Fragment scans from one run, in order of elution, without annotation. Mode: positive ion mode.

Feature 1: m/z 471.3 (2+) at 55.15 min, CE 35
830.0   100
615.5   70
602.0   20
452.6   23
397.0   32
358.1   32
217.9   15
182.3   9
155.5   68

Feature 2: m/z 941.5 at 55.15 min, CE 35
892.5   100
876.8   14
870.4   28
868.4   12
856.7   12
840.5   5
836.9   29
806.2   34
800.4   19
796.2   18
785.3   20
713.3   12
666.4   11
651.0   14
630.2   14
598.4   14
478.5   9
458.5   7
439.8   12

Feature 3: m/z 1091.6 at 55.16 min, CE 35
1078.8   100
1036.9   78
1034.6   70
946.1   37
826.6   96

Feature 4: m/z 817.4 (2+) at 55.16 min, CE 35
1542.9   17
1312.7   21
1115.9   23
994.3   38
989.2   7
945.2   21
918.6   7
917.0   100
847.3   17
799.5   9
787.6   33
751.7   20
742.7   42
716.2   3
698.1   27
671.3   15
640.5   10
591.1   14
582.1   32
576.0   26
499.5   3
457.3   13

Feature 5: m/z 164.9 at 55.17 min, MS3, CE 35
147.0   100
128.9   43
69.0   10

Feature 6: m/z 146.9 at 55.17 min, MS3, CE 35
128.9   22
111.1   6
105.1   5
103.2   6
84.9   5
68.8   100

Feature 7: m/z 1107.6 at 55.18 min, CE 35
1089.0   8
1071.6   12
1062.6   100
1004.1   19
995.4   52
865.7   13
800.1   73
611.2   14

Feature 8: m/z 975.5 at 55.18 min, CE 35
957.7   24
915.3   73
909.5   10
857.3   38
813.3   42
809.3   21
633.0   100
615.7   11
597.2   21
467.4   10
457.3   42
421.5   28
403.2   24
285.6   16
284.8   36

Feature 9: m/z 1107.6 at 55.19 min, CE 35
959.2   42
945.2   78
928.2   100
508.5   9
407.4   14
403.3   33

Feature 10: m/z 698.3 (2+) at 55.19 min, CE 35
1104.3   17
1074.5   17
1034.7   36
906.4   34
885.5   39
873.5   100
844.8   39
665.5   40
645.9   30
585.3   62
519.5   7
509.4   5
429.2   16
286.3   17

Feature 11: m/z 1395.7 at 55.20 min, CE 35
1195.7   77
1152.0   50
1098.9   65
1083.1   62
1014.5   100
664.6   22
649.0   33
525.7   19

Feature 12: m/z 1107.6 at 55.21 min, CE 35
1027.5   21
1009.5   36
829.5   100
537.3   24
297.1   14

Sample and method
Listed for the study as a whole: food metagenome, blank sample
Mass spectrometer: LTQ-FT (Thermo Fisher Scientific)
This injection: organism: food metagenome; food: Pork hum
Dataset: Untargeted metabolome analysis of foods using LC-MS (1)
